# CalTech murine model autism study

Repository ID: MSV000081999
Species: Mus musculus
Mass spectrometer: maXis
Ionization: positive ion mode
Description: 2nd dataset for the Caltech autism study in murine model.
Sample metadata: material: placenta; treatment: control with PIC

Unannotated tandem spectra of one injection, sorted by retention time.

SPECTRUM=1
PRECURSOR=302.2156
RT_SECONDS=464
| Mass | rel_int |
| :-: | :-: |
| 302.2160 | 999 |
| 282.2809 | 676 |
| 283.2823 | 205 |
| 198.2214 | 156 |
| 256.2100 | 99 |
| 105.0016 | 60 |
| 300.2973 | 60 |
| 111.1211 | 49 |
| 252.2727 | 49 |
| 83.0873 | 45 |
| 87.0281 | 41 |
| 285.1836 | 39 |
| 171.1151 | 38 |
| 154.9441 | 38 |

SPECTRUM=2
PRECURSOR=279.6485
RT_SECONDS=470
| Mass | rel_int |
| :-: | :-: |
| 184.0744 | 999 |
| 240.1001 | 570 |
| 172.9539 | 480 |
| 124.9992 | 425 |
| 86.0981 | 393 |
| 112.9915 | 252 |
| 136.9337 | 248 |
| 149.0121 | 232 |
| 154.9456 | 220 |
| 162.9502 | 212 |
| 118.9207 | 201 |
| 141.8603 | 189 |
| 241.1067 | 177 |
| 158.0451 | 173 |

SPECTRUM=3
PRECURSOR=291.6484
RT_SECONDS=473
| Mass | rel_int |
| :-: | :-: |
| 240.0968 | 999 |
| 125.0008 | 610 |
| 184.0752 | 481 |
| 154.9433 | 334 |
| 106.0550 | 205 |
| 273.0048 | 196 |
| 216.9776 | 184 |
| 89.0438 | 167 |
| 226.0875 | 163 |
| 88.0382 | 159 |
| 180.9560 | 159 |
| 185.0688 | 155 |
| 144.0586 | 146 |
| 228.9640 | 146 |

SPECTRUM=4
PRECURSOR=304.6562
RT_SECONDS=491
| Mass | rel_int |
| :-: | :-: |
| 184.0686 | 999 |
| 104.1091 | 988 |
| 216.9790 | 702 |
| 172.9502 | 593 |
| 228.9687 | 582 |
| 190.9664 | 450 |
| 112.9949 | 439 |
| 240.1010 | 417 |
| 273.1595 | 406 |
| 184.0914 | 384 |
| 86.0967 | 373 |
| 154.9642 | 373 |
| 220.9929 | 362 |
| 210.9738 | 351 |

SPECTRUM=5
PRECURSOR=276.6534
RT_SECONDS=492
| Mass | rel_int |
| :-: | :-: |
| 187.1448 | 999 |
| 184.0717 | 763 |
| 109.0987 | 654 |
| 116.9877 | 636 |
| 152.9596 | 636 |
| 268.1503 | 636 |
| 104.1075 | 599 |
| 81.0701 | 581 |
| 131.0838 | 472 |
| 181.9664 | 472 |
| 149.1346 | 454 |
| 209.1511 | 454 |
| 112.9923 | 418 |
| 163.1503 | 418 |

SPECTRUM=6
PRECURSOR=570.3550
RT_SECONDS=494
| Mass | rel_int |
| :-: | :-: |
| 184.0738 | 999 |
| 570.3529 | 559 |
| 104.1076 | 287 |
| 568.3409 | 197 |
| 125.0027 | 65 |
| 552.3383 | 63 |
| 509.2653 | 58 |
| 313.2782 | 51 |

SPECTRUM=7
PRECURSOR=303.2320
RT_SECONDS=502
| Mass | rel_int |
| :-: | :-: |
| 303.2340 | 999 |
| 117.0716 | 351 |
| 145.1033 | 303 |
| 129.0692 | 298 |
| 157.0977 | 283 |
| 267.2056 | 279 |
| 243.2213 | 274 |
| 79.0536 | 259 |
| 123.1171 | 259 |
| 161.0919 | 240 |
| 106.0492 | 226 |
| 154.9425 | 226 |
| 86.0974 | 216 |
| 121.0993 | 187 |

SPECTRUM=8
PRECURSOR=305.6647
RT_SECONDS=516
| Mass | rel_int |
| :-: | :-: |
| 136.9332 | 999 |
| 240.1006 | 774 |
| 86.0988 | 661 |
| 198.9772 | 661 |
| 91.0559 | 535 |
| 157.1000 | 521 |
| 133.0433 | 507 |
| 304.1497 | 493 |
| 154.9407 | 464 |
| 83.0865 | 450 |
| 248.1778 | 450 |
| 288.1443 | 450 |
| 105.0710 | 436 |
| 184.0715 | 436 |

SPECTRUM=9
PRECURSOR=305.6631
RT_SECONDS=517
| Mass | rel_int |
| :-: | :-: |
| 270.8963 | 999 |
| 118.9229 | 921 |
| 137.1334 | 894 |
| 292.1879 | 868 |
| 294.1760 | 868 |
| 83.0891 | 842 |
| 190.1738 | 815 |
| 233.9592 | 815 |
| 133.0693 | 789 |
| 154.9456 | 763 |
| 240.1102 | 763 |
| 245.2289 | 763 |
| 266.9256 | 736 |
| 151.0081 | 710 |

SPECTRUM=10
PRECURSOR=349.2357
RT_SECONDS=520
| Mass | rel_int |
| :-: | :-: |
| 349.2349 | 999 |
| 346.9934 | 156 |
| 326.2006 | 140 |
| 315.2277 | 136 |
| 330.8782 | 124 |
| 238.9153 | 116 |
| 149.8398 | 108 |
| 319.0071 | 108 |
| 228.9998 | 104 |
| 206.1841 | 100 |
| 329.2753 | 100 |
| 241.9200 | 96 |
| 257.8734 | 88 |
| 172.8498 | 84 |

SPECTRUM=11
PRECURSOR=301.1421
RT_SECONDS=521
| Mass | rel_int |
| :-: | :-: |
| 301.1398 | 999 |
| 257.1923 | 133 |
| 212.9803 | 122 |
| 243.0928 | 104 |
| 253.1311 | 93 |
| 208.0364 | 88 |
| 258.2814 | 82 |
| 266.0211 | 77 |
| 245.0819 | 74 |
| 184.0750 | 72 |
| 263.0586 | 72 |
| 172.9363 | 64 |
| 226.2524 | 61 |
| 239.9959 | 61 |

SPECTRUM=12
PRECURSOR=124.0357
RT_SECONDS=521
| Mass | rel_int |
| :-: | :-: |
| 124.0351 | 999 |
| 115.9644 | 824 |

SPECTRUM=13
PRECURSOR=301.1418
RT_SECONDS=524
| Mass | rel_int |
| :-: | :-: |
| 301.1382 | 999 |
| 282.2472 | 353 |
| 254.2448 | 275 |
| 247.9990 | 165 |
| 184.0157 | 160 |
| 234.9494 | 142 |
| 114.0268 | 137 |
| 299.1664 | 133 |
| 113.0596 | 128 |
| 136.1231 | 128 |
| 183.1799 | 119 |
| 240.1021 | 119 |
| 205.9944 | 115 |
| 251.1719 | 115 |

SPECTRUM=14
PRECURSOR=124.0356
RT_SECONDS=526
| Mass | rel_int |
| :-: | :-: |
| 115.9671 | 999 |
| 84.9616 | 899 |

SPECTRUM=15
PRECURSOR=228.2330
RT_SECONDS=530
| Mass | rel_int |
| :-: | :-: |
| 228.2312 | 999 |
| 135.0484 | 118 |
| 115.9604 | 115 |
| 195.1156 | 103 |
| 172.1736 | 95 |
| 133.9821 | 92 |
| 88.0759 | 89 |
| 119.9721 | 89 |
| 181.0074 | 86 |
| 128.1092 | 77 |
| 163.0081 | 77 |
| 102.0927 | 68 |
| 149.1292 | 65 |
| 164.9812 | 59 |

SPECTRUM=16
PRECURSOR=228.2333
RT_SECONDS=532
| Mass | rel_int |
| :-: | :-: |
| 228.2323 | 999 |
| 209.1915 | 159 |
| 172.0166 | 134 |
| 183.1070 | 117 |
| 183.9717 | 109 |
| 116.9712 | 105 |
| 186.1695 | 96 |
| 150.9608 | 79 |
| 115.9419 | 67 |
| 189.0986 | 63 |

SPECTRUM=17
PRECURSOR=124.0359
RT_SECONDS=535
| Mass | rel_int |
| :-: | :-: |
| 96.0454 | 999 |
| 99.9426 | 962 |
| 80.0513 | 888 |
| 116.9745 | 555 |

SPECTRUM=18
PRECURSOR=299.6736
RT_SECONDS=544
| Mass | rel_int |
| :-: | :-: |
| 228.9577 | 999 |
| 283.2724 | 999 |
| 291.1719 | 973 |
| 217.9791 | 922 |
| 184.0690 | 871 |
| 86.0595 | 845 |
| 245.1053 | 820 |
| 257.2741 | 743 |
| 180.9596 | 717 |
| 185.1029 | 692 |
| 244.0282 | 692 |
| 103.8504 | 666 |
| 208.9717 | 666 |
| 191.0540 | 641 |

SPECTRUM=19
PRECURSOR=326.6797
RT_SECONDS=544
| Mass | rel_int |
| :-: | :-: |
| 299.6751 | 999 |
| 291.1730 | 960 |
| 228.9785 | 205 |
| 248.9965 | 196 |
| 303.1848 | 175 |
| 187.1084 | 170 |
| 303.2925 | 166 |
| 198.9639 | 157 |
| 284.0831 | 153 |
| 262.2551 | 148 |
| 300.1796 | 144 |
| 272.1222 | 140 |
| 291.8849 | 140 |
| 293.2122 | 140 |

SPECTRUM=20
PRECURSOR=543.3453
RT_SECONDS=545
| Mass | rel_int |
| :-: | :-: |
| 487.2804 | 999 |
| 543.3463 | 483 |
| 104.1081 | 413 |
| 341.3063 | 239 |
| 488.2852 | 160 |
| 487.1904 | 78 |
| 513.8140 | 74 |
| 540.4155 | 73 |
| 86.0954 | 68 |
| 121.0688 | 67 |
| 524.3810 | 65 |
| 146.9828 | 62 |
| 177.1093 | 54 |
| 477.2255 | 54 |

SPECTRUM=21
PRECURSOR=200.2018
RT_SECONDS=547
| Mass | rel_int |
| :-: | :-: |
| 200.1999 | 999 |
| 84.0813 | 101 |
| 168.0997 | 85 |
| 125.0968 | 79 |
| 120.1383 | 74 |
| 132.9635 | 65 |
| 183.0934 | 56 |
| 178.1107 | 54 |
| 83.0860 | 52 |
| 153.9434 | 40 |

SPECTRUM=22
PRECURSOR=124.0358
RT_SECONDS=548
| Mass | rel_int |
| :-: | :-: |
| 116.9721 | 999 |
| 79.0118 | 736 |
| 124.0376 | 710 |
| 80.0521 | 657 |
| 80.1128 | 368 |

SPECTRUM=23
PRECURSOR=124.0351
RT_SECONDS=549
| Mass | rel_int |
| :-: | :-: |
| 124.0383 | 999 |
| 84.9371 | 625 |
| 82.0682 | 339 |
| 91.9526 | 250 |

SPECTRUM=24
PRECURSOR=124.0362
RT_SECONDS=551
| Mass | rel_int |
| :-: | :-: |
| 80.0500 | 999 |
| 113.9647 | 925 |
| 124.0363 | 888 |
| 119.8890 | 777 |

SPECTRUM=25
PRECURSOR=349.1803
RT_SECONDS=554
| Mass | rel_int |
| :-: | :-: |
| 349.1796 | 999 |
| 347.2332 | 501 |
| 236.8984 | 155 |
| 347.3447 | 118 |
| 336.1500 | 98 |
| 346.9879 | 87 |
| 158.8992 | 84 |
| 123.1163 | 81 |
| 277.1147 | 81 |
| 333.3053 | 81 |
| 334.1023 | 81 |
| 131.0674 | 77 |
| 183.1163 | 77 |
| 287.9516 | 77 |

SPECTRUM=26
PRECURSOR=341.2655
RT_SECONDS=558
| Mass | rel_int |
| :-: | :-: |
| 341.2696 | 999 |
| 133.0960 | 158 |
| 136.0093 | 137 |
| 193.0294 | 127 |
| 135.1188 | 123 |
| 318.6917 | 120 |
| 181.0320 | 116 |
| 192.9691 | 116 |
| 324.9749 | 116 |
| 282.3034 | 109 |
| 184.9879 | 106 |
| 209.8812 | 106 |
| 339.2997 | 102 |
| 103.0387 | 98 |

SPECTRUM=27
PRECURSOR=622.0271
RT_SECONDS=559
| Mass | rel_int |
| :-: | :-: |
| 622.0290 | 999 |
| 619.4481 | 108 |
| 349.1843 | 85 |
| 478.3304 | 77 |
| 182.9709 | 71 |
| 518.1940 | 71 |
| 351.9576 | 63 |
| 506.3749 | 63 |
| 548.1422 | 63 |
| 206.0617 | 61 |
| 546.1970 | 61 |
| 619.4030 | 61 |
| 475.0162 | 59 |
| 265.0103 | 57 |

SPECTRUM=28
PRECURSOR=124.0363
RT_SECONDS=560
| Mass | rel_int |
| :-: | :-: |
| 115.9674 | 999 |
| 124.0393 | 595 |
| 84.9610 | 404 |
| 102.0001 | 319 |
| 101.8750 | 234 |

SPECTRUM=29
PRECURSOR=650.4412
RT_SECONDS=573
| Mass | rel_int |
| :-: | :-: |
| 184.0755 | 999 |
| 650.4364 | 563 |
| 185.0790 | 77 |
| 186.0785 | 40 |

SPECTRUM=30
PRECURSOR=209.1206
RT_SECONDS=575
| Mass | rel_int |
| :-: | :-: |
| 209.1215 | 999 |
| 131.0014 | 285 |
| 167.0241 | 231 |
| 181.1108 | 225 |
| 84.9613 | 164 |
| 187.0907 | 117 |
| 203.1841 | 111 |
| 162.0086 | 107 |
| 149.1340 | 98 |
| 85.0632 | 95 |
| 131.0840 | 89 |
| 117.0680 | 82 |
| 166.8533 | 82 |
| 86.9737 | 79 |

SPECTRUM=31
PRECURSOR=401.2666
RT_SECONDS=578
| Mass | rel_int |
| :-: | :-: |
| 399.3111 | 999 |
| 401.2675 | 411 |
| 337.2068 | 198 |
| 341.1862 | 72 |
| 399.2344 | 65 |
| 86.0963 | 54 |
| 398.7562 | 53 |
| 399.4698 | 47 |
| 331.2148 | 44 |

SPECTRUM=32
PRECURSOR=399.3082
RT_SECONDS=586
| Mass | rel_int |
| :-: | :-: |
| 399.3093 | 999 |
| 337.2053 | 165 |
| 338.2026 | 50 |
| 319.1981 | 37 |
| 184.0729 | 31 |
| 245.1017 | 29 |
| 125.0022 | 26 |
| 340.2303 | 24 |
| 355.2202 | 23 |
| 357.2266 | 20 |
| 336.8456 | 19 |
| 289.1822 | 19 |
| 119.0242 | 18 |
| 119.0828 | 18 |

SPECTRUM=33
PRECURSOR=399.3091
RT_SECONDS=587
| Mass | rel_int |
| :-: | :-: |
| 399.3096 | 999 |
| 337.2080 | 147 |
| 355.2156 | 49 |
| 331.2138 | 43 |
| 338.2101 | 39 |
| 313.2082 | 28 |
| 341.1942 | 25 |
| 125.0003 | 23 |
| 163.0189 | 23 |
| 151.0881 | 20 |
| 321.2039 | 19 |
| 146.9752 | 18 |
| 356.2205 | 18 |
| 319.2007 | 17 |

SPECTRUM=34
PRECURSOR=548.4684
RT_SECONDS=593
| Mass | rel_int |
| :-: | :-: |
| 548.4658 | 999 |
| 270.2814 | 252 |
| 219.1735 | 245 |
| 545.4076 | 128 |
| 203.1469 | 105 |
| 220.1779 | 104 |
| 184.0805 | 85 |
| 546.4062 | 75 |
| 545.8794 | 68 |
| 420.7133 | 57 |
| 528.9834 | 56 |
| 271.2852 | 54 |
| 233.1958 | 45 |
| 437.7748 | 41 |

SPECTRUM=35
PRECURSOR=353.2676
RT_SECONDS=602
| Mass | rel_int |
| :-: | :-: |
| 184.0737 | 999 |
| 353.2665 | 992 |
| 351.2297 | 931 |
| 264.2685 | 692 |
| 343.2851 | 200 |
| 343.7889 | 115 |
| 125.0013 | 87 |
| 166.0624 | 77 |
| 265.2738 | 72 |
| 266.2823 | 51 |
| 256.2655 | 44 |

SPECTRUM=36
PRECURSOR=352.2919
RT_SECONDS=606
| Mass | rel_int |
| :-: | :-: |
| 184.0728 | 999 |
| 264.2700 | 727 |
| 343.2870 | 297 |
| 343.7907 | 102 |
| 125.0007 | 71 |
| 185.0763 | 67 |
| 344.2848 | 65 |
| 265.2706 | 56 |
| 82.0657 | 52 |

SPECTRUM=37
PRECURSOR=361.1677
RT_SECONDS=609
| Mass | rel_int |
| :-: | :-: |
| 361.1696 | 999 |
| 249.0417 | 369 |
| 157.0177 | 339 |
| 223.0239 | 308 |
| 229.0375 | 291 |
| 189.0074 | 269 |
| 225.0461 | 236 |
| 140.9860 | 232 |
| 191.0031 | 217 |
| 155.0020 | 197 |
| 174.9919 | 176 |
| 201.0134 | 176 |
| 167.0001 | 166 |
| 229.0016 | 156 |

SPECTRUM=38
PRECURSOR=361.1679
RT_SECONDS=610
| Mass | rel_int |
| :-: | :-: |
| 361.1692 | 999 |
| 359.1674 | 220 |
| 203.0252 | 169 |
| 229.0331 | 166 |
| 223.0233 | 164 |
| 157.0144 | 162 |
| 140.9883 | 148 |
| 249.0450 | 148 |
| 156.9968 | 141 |
| 189.0050 | 138 |
| 179.0030 | 136 |
| 166.9993 | 133 |
| 227.0211 | 125 |
| 224.0352 | 123 |

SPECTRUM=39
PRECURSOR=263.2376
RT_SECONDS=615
| Mass | rel_int |
| :-: | :-: |
| 263.2379 | 999 |
| 245.2301 | 286 |
| 135.1137 | 148 |
| 149.1392 | 131 |
| 246.2372 | 131 |
| 247.2467 | 111 |
| 136.1189 | 108 |
| 121.0883 | 87 |
| 107.0876 | 74 |
| 239.9437 | 74 |
| 220.8605 | 71 |
| 162.8985 | 47 |

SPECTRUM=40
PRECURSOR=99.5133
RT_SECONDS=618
| Mass | rel_int |
| :-: | :-: |
| 97.0099 | 999 |
| 88.0062 | 264 |
| 89.1687 | 167 |
| 88.5004 | 147 |
| 99.5164 | 147 |
| 74.9376 | 101 |
| 79.1645 | 71 |
| 89.1325 | 66 |

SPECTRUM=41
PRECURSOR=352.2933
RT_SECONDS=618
| Mass | rel_int |
| :-: | :-: |
| 184.0739 | 999 |
| 264.2707 | 526 |
| 343.2868 | 194 |
| 265.2707 | 153 |
| 125.0010 | 134 |
| 256.2626 | 114 |
| 185.0780 | 48 |
| 343.7833 | 45 |
| 331.3027 | 42 |

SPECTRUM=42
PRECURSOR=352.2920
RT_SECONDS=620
| Mass | rel_int |
| :-: | :-: |
| 184.0734 | 999 |
| 264.2701 | 737 |
| 343.2874 | 215 |
| 265.2751 | 100 |
| 343.7869 | 92 |
| 185.0735 | 47 |
| 85.1025 | 47 |
| 125.0005 | 45 |

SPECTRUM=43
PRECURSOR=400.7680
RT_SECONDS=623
| Mass | rel_int |
| :-: | :-: |
| 184.0735 | 999 |
| 389.2594 | 615 |
| 390.2491 | 270 |
| 337.2057 | 243 |
| 380.2592 | 212 |
| 389.7633 | 210 |
| 86.0986 | 194 |
| 390.7682 | 127 |
| 388.2633 | 120 |
| 381.2561 | 114 |
| 339.2241 | 108 |
| 295.1629 | 105 |
| 387.7567 | 102 |
| 371.2734 | 99 |

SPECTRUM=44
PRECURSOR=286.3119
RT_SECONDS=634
| Mass | rel_int |
| :-: | :-: |
| 286.3139 | 999 |
| 210.9517 | 174 |
| 228.8958 | 169 |
| 261.8917 | 161 |
| 262.8019 | 144 |
| 284.3438 | 140 |
| 202.8963 | 135 |
| 262.9088 | 110 |
| 251.9504 | 102 |
| 238.8886 | 97 |
| 279.9100 | 97 |
| 217.9080 | 89 |
| 284.2933 | 85 |
| 178.0491 | 76 |

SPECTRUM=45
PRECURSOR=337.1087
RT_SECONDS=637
| Mass | rel_int |
| :-: | :-: |
| 337.1070 | 999 |
| 294.2453 | 268 |
| 331.2184 | 268 |
| 159.1236 | 150 |
| 335.2301 | 150 |
| 185.0066 | 138 |
| 335.1996 | 130 |
| 295.1964 | 118 |
| 81.0739 | 114 |
| 272.8774 | 89 |
| 103.8499 | 85 |
| 294.7326 | 85 |
| 313.0532 | 85 |
| 111.1195 | 81 |

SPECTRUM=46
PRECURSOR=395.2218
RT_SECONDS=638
| Mass | rel_int |
| :-: | :-: |
| 367.2024 | 999 |
| 189.0055 | 959 |
| 372.2030 | 940 |
| 349.1875 | 556 |
| 142.9998 | 541 |
| 331.1873 | 468 |
| 174.9891 | 453 |
| 354.1925 | 453 |
| 177.0064 | 428 |
| 368.2007 | 384 |
| 374.2011 | 379 |
| 185.0071 | 285 |
| 203.0224 | 285 |
| 181.0181 | 256 |

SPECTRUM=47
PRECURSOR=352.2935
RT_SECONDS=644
| Mass | rel_int |
| :-: | :-: |
| 184.0742 | 999 |
| 264.2690 | 785 |
| 343.7910 | 198 |
| 185.0739 | 140 |
| 343.2778 | 135 |
| 256.2615 | 107 |
| 331.2993 | 105 |
| 343.3080 | 95 |
| 109.1020 | 89 |
| 343.1087 | 85 |
| 344.2974 | 69 |
| 86.0990 | 65 |
| 265.2795 | 63 |
| 313.2039 | 55 |

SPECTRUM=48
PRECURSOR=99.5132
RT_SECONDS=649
| Mass | rel_int |
| :-: | :-: |
| 97.0103 | 999 |
| 99.5127 | 561 |
| 89.0015 | 105 |
| 90.4983 | 90 |

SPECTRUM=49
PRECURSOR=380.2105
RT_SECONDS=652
| Mass | rel_int |
| :-: | :-: |
| 357.1914 | 999 |
| 339.1827 | 583 |
| 203.0196 | 399 |
| 189.0062 | 256 |
| 359.1930 | 198 |
| 358.1931 | 181 |
| 185.0123 | 153 |
| 227.0624 | 136 |
| 380.2153 | 126 |
| 267.0655 | 123 |
| 213.0213 | 109 |
| 360.3240 | 109 |
| 142.9930 | 106 |
| 155.0341 | 106 |

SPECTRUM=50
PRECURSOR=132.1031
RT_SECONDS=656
| Mass | rel_int |
| :-: | :-: |
| 86.0985 | 999 |
| 132.1022 | 700 |
| 110.0180 | 134 |
| 120.0272 | 125 |
| 97.0086 | 77 |
| 106.0140 | 67 |
| 111.0222 | 67 |
| 120.9622 | 64 |
| 74.9382 | 61 |
| 87.1019 | 59 |
| 117.9578 | 59 |
| 105.0891 | 56 |
| 121.9686 | 53 |

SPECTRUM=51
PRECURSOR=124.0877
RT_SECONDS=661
| Mass | rel_int |
| :-: | :-: |
| 124.0880 | 999 |
| 116.9739 | 58 |

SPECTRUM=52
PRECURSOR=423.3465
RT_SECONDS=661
| Mass | rel_int |
| :-: | :-: |
| 423.3464 | 999 |
| 421.1500 | 57 |
| 147.1036 | 52 |
| 172.9885 | 49 |
| 385.2457 | 49 |
| 264.1420 | 47 |
| 89.0581 | 46 |
| 248.0579 | 46 |
| 390.2668 | 44 |
| 343.1993 | 42 |
| 361.2195 | 42 |
| 123.1164 | 40 |
| 171.0307 | 40 |
| 181.0267 | 39 |

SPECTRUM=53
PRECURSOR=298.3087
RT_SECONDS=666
| Mass | rel_int |
| :-: | :-: |
| 256.2632 | 999 |
| 298.3116 | 330 |
| 257.2649 | 178 |

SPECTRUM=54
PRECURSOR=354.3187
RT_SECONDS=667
| Mass | rel_int |
| :-: | :-: |
| 331.3042 | 999 |
| 184.0714 | 868 |
| 354.3152 | 695 |
| 264.2709 | 579 |
| 343.2867 | 372 |
| 86.0980 | 150 |
| 266.2794 | 146 |
| 295.2780 | 146 |
| 310.3254 | 139 |
| 256.2670 | 113 |
| 265.2646 | 105 |
| 328.8459 | 101 |
| 311.1639 | 98 |
| 115.0573 | 94 |

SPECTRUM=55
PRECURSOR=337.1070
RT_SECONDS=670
| Mass | rel_int |
| :-: | :-: |
| 177.0321 | 999 |
| 221.1185 | 729 |
| 335.1538 | 729 |
| 319.3018 | 621 |
| 194.9965 | 594 |
| 190.9916 | 567 |
| 180.0088 | 540 |
| 317.1333 | 540 |
| 204.8983 | 513 |
| 335.3066 | 486 |
| 175.1512 | 459 |
| 306.0522 | 378 |
| 292.1778 | 297 |

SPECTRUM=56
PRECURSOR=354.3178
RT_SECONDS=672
| Mass | rel_int |
| :-: | :-: |
| 184.0734 | 999 |
| 264.2675 | 816 |
| 331.3000 | 751 |
| 265.2711 | 299 |
| 354.3230 | 292 |
| 95.0166 | 166 |
| 148.0876 | 129 |
| 175.1327 | 126 |
| 198.2156 | 119 |
| 349.3129 | 116 |
| 313.0746 | 102 |
| 332.2451 | 102 |
| 185.0766 | 99 |
| 256.2558 | 95 |

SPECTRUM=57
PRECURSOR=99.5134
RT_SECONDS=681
| Mass | rel_int |
| :-: | :-: |
| 97.0091 | 999 |
| 88.0053 | 419 |
| 97.0597 | 259 |

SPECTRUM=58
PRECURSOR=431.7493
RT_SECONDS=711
| Mass | rel_int |
| :-: | :-: |
| 184.0739 | 999 |
| 205.0217 | 751 |
| 124.9988 | 682 |
| 189.0063 | 641 |
| 85.1022 | 599 |
| 86.0984 | 565 |
| 163.0161 | 462 |
| 181.0052 | 372 |
| 382.1686 | 365 |
| 268.2722 | 338 |
| 183.0308 | 317 |
| 219.0701 | 317 |
| 255.0552 | 317 |
| 211.0250 | 310 |

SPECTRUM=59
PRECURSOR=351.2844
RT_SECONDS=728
| Mass | rel_int |
| :-: | :-: |
| 184.0726 | 999 |
| 262.2528 | 432 |
| 342.2834 | 200 |
| 124.9997 | 118 |
| 264.2669 | 87 |
| 342.7805 | 82 |
| 262.2148 | 75 |
| 185.0757 | 57 |
| 263.2661 | 49 |
| 223.1637 | 45 |

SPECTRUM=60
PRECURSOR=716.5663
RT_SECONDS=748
| Mass | rel_int |
| :-: | :-: |
| 184.0738 | 999 |
| 264.2686 | 364 |
| 698.5526 | 201 |
| 536.5045 | 182 |
| 265.2753 | 151 |
| 518.4958 | 106 |
| 252.2674 | 89 |
| 699.5627 | 76 |
| 713.5746 | 50 |
| 185.0788 | 48 |
| 336.2359 | 45 |
| 537.5031 | 45 |
